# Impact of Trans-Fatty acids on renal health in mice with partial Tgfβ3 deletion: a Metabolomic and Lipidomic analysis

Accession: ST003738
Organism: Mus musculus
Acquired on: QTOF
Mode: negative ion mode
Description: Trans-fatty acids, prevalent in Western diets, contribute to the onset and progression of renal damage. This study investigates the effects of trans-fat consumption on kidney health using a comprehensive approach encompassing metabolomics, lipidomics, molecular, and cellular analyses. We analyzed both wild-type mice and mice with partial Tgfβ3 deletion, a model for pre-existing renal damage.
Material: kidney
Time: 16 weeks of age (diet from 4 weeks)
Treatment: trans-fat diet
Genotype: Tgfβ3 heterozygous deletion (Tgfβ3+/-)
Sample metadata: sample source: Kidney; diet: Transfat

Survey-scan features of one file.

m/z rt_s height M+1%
654.981 1189 8.6e2 -
726.661 1189 8.6e2 -
1127.167 1190 1.3e3 -
779.570 1190 1.1e3 -
365.889 1190 1.0e3 -
648.629 1191 1.5e3 46
1111.176 1192 1.0e3 -
294.182 1192 9.3e2 -
678.962 1192 8.4e2 -
344.979 1194 8.5e2 -
258.916 1195 8.4e2 -
148.954 1196 9.0e2 -
146.961 1197 1.3e3 -
1128.165 1198 9.4e2 -
250.145 1200 1.0e3 -
1184.192 1201 9.2e2 105
1177.160 1202 1.0e3 109
1171.215 1203 8.7e2 -
94.995 1204 9.6e2 -
462.878 1205 1.0e3 -
396.891 1205 9.5e2 -
995.665 1207 2.0e3 61
862.699 1207 1.3e3 -
1063.651 1207 1.0e3 -
522.966 1207 1.0e3 -
574.970 1207 8.9e2 -
270.975 1207 8.6e2 -
160.842 1208 1.2e3 -
381.232 1208 9.1e2 -
560.979 1208 8.4e2 -
211.917 1209 1.1e3 -
929.684 1210 1.4e3 -
1175.164 1210 1.2e3 -
105.014 1210 9.7e2 -
578.968 1210 8.7e2 -
175.962 1212 1.1e3 -
745.044 1212 8.8e2 -
928.681 1213 2.6e3 -
178.952 1215 9.3e2 -
114.949 1216 8.7e2 -
793.656 1217 9.3e2 -
180.900 1219 1.3e3 -
330.897 1219 9.3e2 -
250.145 1219 8.4e2 -
918.669 1221 1.6e3 -
1190.159 1222 1.3e3 -
836.543 1222 8.7e2 -
588.961 1224 9.0e2 -
207.968 1224 8.4e2 -
740.677 1225 1.5e3 46
105.014 1225 1.0e3 -
258.982 1225 9.5e2 -
919.673 1225 8.8e2 -
708.650 1226 1.1e3 -
122.932 1226 9.5e2 -
666.837 1227 8.6e2 -
291.882 1228 9.1e2 -
1191.159 1229 1.2e3 -
836.550 1229 9.6e2 -
1166.132 1229 8.9e2 -
137.899 1229 8.7e2 -
499.969 1229 8.4e2 -
1162.179 1230 8.9e2 -
1188.165 1231 1.3e3 -
344.979 1233 9.1e2 -
151.894 1233 8.5e2 -
1176.161 1234 1.5e3 -
1174.165 1234 1.1e3 -
512.972 1234 1.0e3 -
224.964 1234 8.6e2 -
1171.215 1236 8.7e2 -
148.951 1237 9.9e2 -
180.910 1238 1.2e3 -
188.945 1238 1.0e3 -
330.897 1238 9.2e2 -
204.955 1240 9.0e2 -
180.915 1241 1.1e3 -
1201.186 1241 1.0e3 79
1192.157 1241 9.3e2 -
1198.188 1242 1.3e3 -
1186.189 1242 9.8e2 -
1189.163 1243 1.3e3 -
1200.187 1244 1.4e3 -
806.982 1244 1.0e3 -
784.704 1245 9.2e2 -
150.009 1245 8.7e2 -
105.014 1246 9.8e2 -
738.699 1247 8.9e2 -
1199.189 1248 1.4e3 -
460.987 1248 1.0e3 -
146.961 1249 1.7e3 -
522.974 1249 9.8e2 -
755.075 1249 8.4e2 -
180.916 1251 1.1e3 -
204.956 1251 1.0e3 -
533.020 1251 1.0e3 -
143.937 1251 8.6e2 -
340.984 1252 8.9e2 -
231.931 1252 8.7e2 -
806.974 1253 9.8e2 -
145.896 1255 1.2e3 -
946.951 1256 8.4e2 -
318.979 1257 8.7e2 -
188.948 1258 1.0e3 -
104.955 1258 8.9e2 -
248.904 1259 9.2e2 -
301.932 1260 1.1e3 -
1140.932 1260 8.9e2 -
180.914 1261 1.4e3 -
163.925 1261 1.2e3 -
118.980 1261 9.5e2 -
624.965 1263 8.9e2 -
178.951 1265 1.1e3 -
119.946 1265 9.3e2 -
313.078 1266 9.8e2 -
397.227 1266 9.2e2 -
295.990 1266 9.2e2 -
105.014 1266 9.1e2 -
145.897 1269 1.0e3 -
427.859 1269 9.1e2 -
160.988 1270 2.2e3 -
160.976 1270 1.8e3 -
165.979 1270 9.7e2 -
137.899 1270 9.0e2 -
122.933 1271 1.0e3 -
354.979 1271 9.0e2 -
806.975 1271 9.0e2 -
904.965 1271 8.6e2 -
327.183 1272 9.7e2 -
1259.214 1274 9.9e2 -
596.978 1274 8.8e2 -
103.950 1274 8.4e2 -
522.967 1275 1.1e3 -
241.058 1275 8.5e2 -
118.980 1276 9.3e2 -
1248.184 1276 9.1e2 107
117.934 1276 8.7e2 -
180.914 1277 1.4e3 -
488.831 1278 9.8e2 -
1265.178 1278 8.4e2 -
160.985 1279 1.8e3 -
180.899 1279 1.4e3 -
129.867 1279 1.1e3 -
97.932 1279 8.4e2 -
147.940 1280 9.0e2 -
131.968 1280 8.9e2 -
202.939 1281 9.5e2 -
136.921 1282 1.1e3 -
131.996 1282 9.5e2 -
1264.179 1283 1.1e3 -
450.977 1283 9.5e2 -
768.708 1284 1.5e3 54
427.858 1284 9.1e2 -
130.888 1285 9.5e2 -
1260.209 1285 9.3e2 -
256.893 1286 1.0e3 -
375.844 1287 1.0e3 -
291.884 1287 9.7e2 -
439.889 1287 9.1e2 -
138.907 1287 8.5e2 -
144.942 1288 1.2e3 -
670.027 1288 8.4e2 -
379.156 1288 8.4e2 -
146.960 1289 2.0e3 -
152.900 1289 1.1e3 -
241.058 1290 9.7e2 -
293.987 1291 1.4e3 -
250.145 1292 9.4e2 -
972.935 1292 8.9e2 -
209.927 1293 1.2e3 -
145.896 1293 1.1e3 -
86.954 1293 1.1e3 -
118.980 1293 9.4e2 -
365.889 1294 1.2e3 -
129.880 1295 1.0e3 -
322.895 1295 9.3e2 -
160.976 1296 2.1e3 -
143.936 1296 8.9e2 -
104.958 1296 8.9e2 -
180.913 1297 1.2e3 -
530.867 1297 8.8e2 -
262.859 1298 1.5e3 -
136.921 1298 1.1e3 -
265.971 1298 1.1e3 -
94.920 1299 1.2e3 -
176.909 1299 8.4e2 -
324.884 1300 1.1e3 -
138.907 1300 1.0e3 -
1260.209 1300 8.5e2 -
151.895 1302 1.0e3 -
588.961 1303 1.1e3 -
147.940 1304 8.5e2 -
1259.211 1306 9.3e2 -
152.901 1307 9.4e2 -
143.936 1307 8.8e2 -
1024.942 1308 1.0e3 -
94.981 1308 9.6e2 -
117.935 1309 1.0e3 -
94.917 1309 9.3e2 -
95.953 1310 1.1e3 -
